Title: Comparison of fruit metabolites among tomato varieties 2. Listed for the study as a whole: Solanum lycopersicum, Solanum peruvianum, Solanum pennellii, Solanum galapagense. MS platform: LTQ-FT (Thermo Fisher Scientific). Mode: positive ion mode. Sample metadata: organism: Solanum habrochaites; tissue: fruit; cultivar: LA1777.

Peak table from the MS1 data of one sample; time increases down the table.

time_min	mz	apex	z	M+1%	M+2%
30.86	266.233	3.6e4	-	-	-
30.86	539.618	1.3e4	-	-	-
30.89	239.212	1.5e4	-	-	-
30.89	377.035	7.8e3	-	-	-
30.89	376.049	4.2e3	-	-	-
30.93	324.207	6.7e3	-	-	-
30.96	818.412	1.8e4	-	-	-
30.96	359.748	1.1e4	-	-	-
30.96	1123.608	6.3e3	-	-	-
30.99	299.306	5.8e4	-	-	-
30.99	552.330	1.7e4	-	-	-
30.99	290.175	1.4e4	-	-	-
30.99	143.118	1.3e4	-	-	-
30.99	810.448	6.2e3	-	-	-
30.99	611.269	5.2e3	-	-	-
30.99	236.178	4.9e3	-	-	-
31.03	249.206	3.1e4	-	-	-
31.03	308.001	1.5e4	-	-	-
31.03	435.251	1.0e4	-	-	-
31.06	381.035	2.9e4	-	-	-
31.09	198.185	1.3e4	-	-	-
31.09	810.871	1.1e4	-	-	-
31.12	382.029	1.5e4	-	-	-
31.12	1101.731	4.4e3	-	-	-
31.15	502.437	6.3e4	1	30	-
31.15	268.260	3.5e4	-	-	-
31.15	541.614	9.9e3	-	-	-
31.18	268.266	3.1e4	-	-	-
31.21	810.377	1.4e4	-	-	-
31.24	545.944	1.3e4	-	-	-
31.27	610.274	4.0e4	-	-	-
31.27	541.281	3.5e4	-	-	-
31.30	142.097	5.1e4	-	-	-
31.30	1118.722	4.0e4	-	-	-
31.30	1120.729	1.0e4	-	-	-
31.33	236.178	5.4e3	-	-	-
31.37	266.233	3.5e4	-	-	-
31.40	469.354	4.1e4	-	-	-
31.40	818.914	1.9e4	-	-	-
31.43	811.401	1.6e4	-	-	-
31.43	143.118	9.8e3	-	-	-
31.43	1123.642	8.9e3	-	-	-
31.52	1118.687	8.0e3	-	-	-
31.55	266.233	3.3e4	-	-	-
31.55	318.304	2.5e4	-	-	-
31.55	239.212	1.6e4	-	-	-
31.58	382.029	1.6e4	-	-	-
31.58	541.615	9.6e3	-	-	-
31.58	271.188	7.8e3	-	-	-
31.62	540.939	1.7e4	-	-	-
31.62	780.535	6.1e3	-	-	-
31.68	612.208	8.0e3	-	-	-
31.68	379.045	5.9e3	-	-	-
31.68	1119.692	5.5e3	-	-	-
31.72	198.185	1.5e4	-	-	-
31.79	810.448	6.5e3	-	-	-
31.82	381.036	2.5e4	-	-	-
31.82	780.538	4.9e3	-	-	-
31.86	266.233	3.9e4	-	-	-
31.86	378.039	3.6e4	-	-	-
31.86	269.810	9.2e3	-	-	-
31.89	309.998	2.1e4	-	-	-
31.89	207.159	1.0e4	-	-	-
31.89	610.304	4.9e3	-	-	-
31.93	810.433	1.7e4	1	58	-
31.96	609.240	6.7e3	-	-	-
31.99	233.154	1.8e4	-	-	-
31.99	198.185	1.3e4	-	-	-
31.99	269.814	1.1e4	-	-	-
32.03	274.180	3.3e4	-	-	-
32.03	359.744	1.1e4	-	-	-
32.03	540.621	6.2e3	3	125	-
32.07	539.605	1.2e4	-	-	-
32.10	309.998	1.4e4	-	-	-
32.10	1124.648	6.6e3	-	-	-
32.10	235.185	6.1e3	-	-	-
32.13	811.902	8.4e3	-	-	-
32.13	381.028	4.3e3	-	-	-
32.17	1118.687	8.5e3	1	105	-
32.20	470.357	1.4e4	-	-	-
32.20	539.627	1.2e4	-	-	-
32.24	249.206	3.1e4	-	-	-
32.24	1125.686	1.2e4	-	-	-
32.24	811.383	8.0e3	-	-	-
32.27	269.809	1.2e4	-	-	-
32.27	782.600	7.6e3	-	-	-
32.31	143.118	1.2e4	-	-	-
32.31	1139.615	1.0e4	-	-	-
32.31	324.207	9.5e3	-	-	-
32.34	381.036	2.8e4	-	-	-
32.34	780.536	8.6e3	-	-	-
32.34	625.276	7.9e3	-	-	-
32.34	611.276	7.1e3	-	-	-
32.38	142.098	4.5e4	-	-	-
32.38	1123.644	1.0e4	-	-	-
32.41	1119.725	2.8e4	-	-	-
32.41	309.998	1.9e4	-	-	-
32.41	143.118	9.2e3	-	-	-
32.41	810.950	6.8e3	-	-	-
32.41	612.208	6.4e3	-	-	-
32.45	142.098	4.2e4	-	-	-
32.48	541.282	3.3e4	-	-	-
32.52	783.590	6.4e3	-	-	-
32.55	835.534	1.4e4	-	-	-
32.59	609.241	6.7e3	-	-	-
32.62	812.419	1.2e4	-	-	-
32.66	249.206	3.2e4	-	-	-
32.69	271.188	1.0e4	-	-	-
32.69	610.302	4.2e3	-	-	-
32.72	142.098	4.5e4	-	-	-
32.72	308.001	1.8e4	-	-	-
32.72	359.747	1.1e4	-	-	-
32.72	540.955	8.5e3	-	-	-
32.76	236.184	5.7e4	-	-	-
32.76	143.118	9.6e3	-	-	-
32.79	228.196	3.3e4	-	-	-
32.79	539.627	1.6e4	-	-	-
32.79	541.616	1.1e4	-	-	-
32.86	810.398	4.4e4	-	-	-
32.86	233.153	2.9e4	-	-	-
32.86	239.212	1.6e4	-	-	-
32.86	810.447	7.1e3	-	-	-
32.86	1102.666	5.9e3	-	-	-
32.89	469.354	4.2e4	-	-	-
32.89	469.348	1.2e4	-	-	-
32.92	251.164	3.0e4	-	-	-
32.92	249.206	2.9e4	-	-	-
32.92	539.616	1.6e4	-	-	-
32.92	810.877	1.2e4	2	51	-
32.92	1118.686	8.9e3	-	-	-
32.95	274.180	3.8e4	-	-	-
32.95	359.749	1.3e4	-	-	-
32.95	215.848	1.1e4	-	-	-
32.95	1120.729	1.0e4	-	-	-
32.95	380.042	7.8e3	-	-	-
32.98	1102.702	4.0e4	-	-	-
32.98	381.036	2.7e4	-	-	-
33.01	142.098	3.4e4	-	-	-
33.01	784.559	9.4e3	-	-	-
33.04	207.159	1.2e4	-	-	-
33.04	143.118	1.0e4	-	-	-
33.07	382.029	2.1e4	-	-	-
33.07	812.421	8.1e3	-	-	-
33.07	1139.615	6.6e3	-	-	-
33.10	142.098	4.4e4	-	-	-
33.10	1125.684	1.0e4	-	-	-
33.10	493.207	8.9e3	-	-	-
33.10	810.950	6.2e3	-	-	-
33.10	1119.689	6.2e3	-	-	-
33.13	714.552	2.0e4	-	-	-
33.13	546.279	1.0e4	-	-	-
33.16	198.185	1.3e4	-	-	-
33.16	415.198	5.3e3	-	-	-
33.20	266.233	3.4e4	-	-	-
33.20	783.591	7.6e3	-	-	-
33.23	782.600	8.0e3	-	-	-
33.30	382.029	1.7e4	-	-	-
33.30	253.180	1.0e4	-	-	-
33.34	215.850	8.2e3	-	-	-
33.34	1102.665	6.3e3	-	-	-
33.37	142.098	4.4e4	-	-	-
33.37	198.185	1.5e4	-	-	-
33.37	236.181	9.1e3	-	-	-
33.37	610.303	6.4e3	-	-	-
33.41	249.206	3.6e4	-	-	-
33.44	758.551	9.5e3	-	-	-
33.44	612.209	8.1e3	-	-	-
33.48	609.240	7.7e3	-	-	-
33.48	609.310	6.8e3	-	-	-
33.48	810.951	6.4e3	-	-	-
33.51	269.807	8.4e3	-	-	-
33.51	1141.658	7.7e3	-	-	-
33.54	540.939	1.5e4	-	-	-
33.54	541.616	1.5e4	-	-	-
33.58	1101.698	5.8e4	-	-	-
33.58	607.265	1.5e4	-	-	-
33.58	269.813	1.5e4	-	-	-
33.68	381.036	2.6e4	-	-	-
33.68	610.212	1.1e4	-	-	-
33.68	380.041	9.3e3	-	-	-
33.71	143.118	9.8e3	-	-	-
33.75	308.001	1.7e4	-	-	-
33.78	309.998	1.8e4	-	-	-
33.78	236.177	8.8e3	-	-	-
33.78	378.047	7.5e3	-	-	-
33.81	782.553	3.9e4	-	-	-
33.85	235.182	4.8e4	1	17	-
33.85	380.036	1.3e4	-	-	-
33.85	143.118	1.1e4	-	-	-
33.85	609.310	7.9e3	-	-	-
33.88	609.240	8.2e3	-	-	-
33.92	294.264	2.0e4	-	-	-
33.92	610.295	1.5e4	-	-	-
33.92	198.185	1.5e4	-	-	-
33.95	378.039	4.4e4	-	-	-
33.95	271.188	3.7e4	-	-	-
33.95	811.919	3.4e4	-	-	-
33.95	539.603	1.1e4	-	-	-
33.98	280.248	2.4e4	-	-	-
33.98	812.420	1.1e4	-	-	-
34.01	142.098	3.7e4	-	-	-
34.01	810.378	1.6e4	-	-	-
34.04	249.203	2.5e4	-	-	-
34.04	235.184	1.3e4	-	-	-
34.04	350.290	9.2e3	-	-	-
34.04	379.043	7.3e3	-	-	-
34.04	380.042	6.7e3	-	-	-
34.07	336.274	1.5e4	-	-	-
34.07	271.184	9.7e3	-	-	-
34.07	418.223	8.7e3	-	-	-
34.10	995.456	5.7e4	1	56	-
34.10	280.248	4.3e4	-	-	-
34.10	811.310	3.4e4	1	57	-
34.10	285.133	2.1e4	-	-	-
34.10	766.206	1.9e4	-	-	-
34.10	404.204	1.9e4	-	-	-
34.10	621.355	1.3e4	-	-	-
34.10	1123.642	8.6e3	-	-	-
34.13	294.264	5.4e4	-	-	-
34.13	266.229	3.5e4	-	-	-
34.13	336.275	2.0e4	-	-	-
34.13	652.406	1.6e4	-	-	-
34.13	764.193	8.5e3	-	-	-
34.13	995.427	8.5e3	-	-	-
34.13	784.558	5.7e3	-	-	-
34.16	287.162	3.5e4	-	-	-
34.16	249.208	3.5e4	-	-	-
34.16	540.621	8.3e3	-	-	-
34.16	783.605	7.4e3	-	-	-
34.19	267.236	6.4e4	-	-	-
34.19	266.225	7.0e3	-	-	-
34.22	142.098	3.9e4	-	-	-
34.24	782.600	1.1e4	-	-	-
34.27	142.098	3.1e4	-	-	-
34.27	239.212	1.3e4	-	-	-
34.27	435.251	8.7e3	-	-	-
34.27	236.182	8.5e3	-	-	-
34.30	530.468	3.8e4	-	-	-
34.30	249.148	2.7e4	-	-	-
34.30	376.045	1.6e4	-	-	-
34.30	287.163	1.1e4	-	-	-
34.33	254.088	6.6e4	-	-	-
34.33	783.556	2.1e4	-	-	-
34.33	785.581	1.1e4	-	-	-
34.38	254.085	2.2e4	-	-	-
34.40	1125.686	1.7e4	-	-	-
34.40	143.118	1.0e4	-	-	-
34.43	253.078	3.3e4	-	-	-
34.43	780.581	1.1e4	-	-	-
34.49	294.112	5.4e4	-	-	-
34.49	505.171	4.8e4	-	-	-
34.49	381.036	2.8e4	-	-	-
34.49	505.177	1.5e4	-	-	-
34.52	810.900	4.5e4	-	-	-
34.52	470.357	2.0e4	-	-	-
34.52	784.558	1.7e4	-	-	-
34.52	610.211	1.6e4	-	-	-
34.52	810.935	1.5e4	-	-	-
34.52	1102.667	1.4e4	-	-	-
34.55	236.184	6.5e4	-	-	-
34.55	1124.682	4.8e4	-	-	-
34.61	266.230	8.9e3	-	-	-
34.63	224.186	1.2e4	-	-	-
34.63	207.159	8.6e3	-	-	-
34.66	253.088	3.1e4	-	-	-
34.69	382.029	1.7e4	-	-	-
34.72	142.098	3.8e4	-	-	-
34.72	198.185	1.2e4	-	-	-
34.75	782.585	2.2e4	-	-	-
34.78	309.998	2.0e4	-	-	-
34.78	610.295	1.3e4	-	-	-
34.78	781.541	6.6e3	-	-	-
34.81	236.181	6.7e3	-	-	-
34.84	1141.659	9.1e3	-	-	-
34.87	784.559	8.5e3	-	-	-
34.91	142.098	3.6e4	-	-	-
34.94	239.212	1.6e4	-	-	-
34.94	539.626	1.4e4	-	-	-
34.94	143.118	1.2e4	-	-	-
34.94	359.747	1.2e4	-	-	-
34.94	541.616	1.1e4	-	-	-
34.94	611.277	5.4e3	-	-	-
34.97	253.086	4.0e4	-	-	-
34.97	378.020	7.0e3	-	-	-
34.97	1139.617	5.4e3	-	-	-
35.00	381.036	2.3e4	-	-	-
35.03	309.998	1.9e4	-	-	-
35.03	546.279	9.2e3	-	-	-
35.03	380.042	7.2e3	-	-	-
35.13	782.540	2.7e4	-	-	-
35.13	253.086	2.5e4	-	-	-
35.13	758.553	9.6e3	-	-	-
35.13	215.848	8.3e3	-	-	-
35.16	810.381	1.4e4	-	-	-
35.16	266.230	9.1e3	-	-	-
35.16	324.207	5.5e3	-	-	-
35.20	810.399	3.5e4	-	-	-
35.20	380.019	5.4e3	-	-	-
35.23	382.030	1.5e4	-	-	-
35.23	540.565	4.6e3	-	-	-
35.26	198.185	1.3e4	-	-	-
35.29	142.098	3.3e4	-	-	-
35.29	611.277	1.1e4	-	-	-
35.29	1102.666	7.2e3	-	-	-
35.33	540.956	8.8e3	-	-	-
35.39	780.521	7.2e3	-	-	-
35.42	266.233	5.6e4	-	-	-
35.42	249.206	4.4e4	-	-	-
35.42	1123.643	9.3e3	-	-	-
35.42	540.621	9.0e3	-	-	-
35.42	343.267	7.3e3	-	-	-
35.46	781.559	4.9e4	-	-	-
35.46	269.812	1.1e4	-	-	-
35.46	810.449	5.7e3	-	-	-
35.49	610.296	1.6e4	-	-	-
35.49	359.749	1.4e4	-	-	-
35.49	143.118	1.2e4	-	-	-
35.49	469.348	1.1e4	-	-	-
35.49	1118.688	9.2e3	-	-	-
35.49	835.513	8.5e3	-	-	-
35.49	236.178	6.6e3	-	-	-
35.49	811.438	5.1e3	-	-	-
35.49	784.594	4.9e3	-	-	-
35.52	235.176	9.0e3	-	-	-
35.56	308.001	2.2e4	-	-	-
35.56	609.240	8.9e3	-	-	-
35.59	1124.647	8.1e3	-	-	-
35.59	697.482	6.5e3	-	-	-
35.66	309.998	1.8e4	-	-	-
35.66	607.266	1.7e4	-	-	-
35.66	198.185	1.3e4	-	-	-
35.66	294.264	8.7e3	-	-	-
35.66	609.310	7.9e3	-	-	-
35.66	782.618	6.6e3	-	-	-
35.69	236.184	6.6e4	-	-	-
35.69	251.164	1.6e4	-	-	-
35.69	780.538	1.5e4	-	-	-
35.73	253.086	1.4e4	-	-	-
35.76	541.617	9.0e3	-	-	-
35.79	309.998	2.0e4	-	-	-
35.79	539.611	1.5e4	-	-	-
35.79	376.023	7.8e3	-	-	-
35.79	143.060	7.2e3	-	-	-
35.82	819.415	6.1e3	-	-	-
35.86	381.036	2.4e4	-	-	-
35.89	539.628	1.3e4	-	-	-
35.89	782.503	7.1e3	-	-	-
35.89	540.964	4.9e3	-	-	-
35.92	271.188	9.6e3	-	-	-
35.92	781.541	6.6e3	-	-	-
35.92	810.450	6.1e3	-	-	-
35.92	760.576	5.4e3	-	-	-
35.96	518.325	4.0e4	-	-	-
35.96	812.420	1.2e4	-	-	-
35.96	518.317	8.3e3	-	-	-
35.96	784.594	5.9e3	-	-	-
35.99	470.358	1.5e4	-	-	-
35.99	783.606	8.0e3	-	-	-
35.99	541.274	7.0e3	-	-	-
35.99	410.762	5.1e3	-	-	-
36.02	540.604	1.8e4	-	-	-
36.02	810.436	1.6e4	1	47	-
36.02	236.178	5.6e3	-	-	-
36.02	1132.744	5.0e3	-	-	-
36.06	469.348	1.0e4	-	-	-
36.09	311.995	8.5e3	-	-	-
36.09	610.304	6.7e3	-	-	-
36.12	249.206	4.4e4	-	-	-
36.12	1125.689	1.6e4	-	-	-
36.16	253.086	1.6e4	-	-	-
36.16	380.042	8.1e3	-	-	-
36.19	782.553	5.6e4	-	-	-
36.19	1495.806	1.1e4	-	-	-
36.22	382.030	1.9e4	-	-	-
36.22	1118.689	8.5e3	-	-	-
36.22	609.310	4.9e3	-	-	-
36.25	271.188	1.2e4	-	-	-
36.25	811.385	7.6e3	-	-	-
36.28	142.098	3.4e4	-	-	-
36.28	327.006	1.9e4	-	-	-
36.28	329.002	1.7e4	-	-	-
36.28	378.046	1.0e4	-	-	-
36.31	1101.661	1.2e4	1	59	-
36.31	1253.537	9.7e3	-	-	-
36.31	143.060	9.3e3	-	-	-
36.31	786.584	8.7e3	-	-	-
36.36	235.179	5.9e4	-	-	-
36.36	266.230	6.6e3	-	-	-
36.36	611.277	6.1e3	-	-	-
36.39	539.620	1.2e4	-	-	-
36.39	1120.734	1.0e4	-	-	-
36.39	198.185	7.9e3	-	-	-
36.42	329.006	6.5e4	-	-	-
36.42	142.098	2.6e4	-	-	-
36.42	309.998	2.0e4	-	-	-
36.42	810.382	1.7e4	-	-	-
36.42	758.588	7.3e3	-	-	-
36.45	266.233	4.4e4	-	-	-
36.45	239.201	1.9e4	-	-	-
36.45	818.916	1.5e4	-	-	-
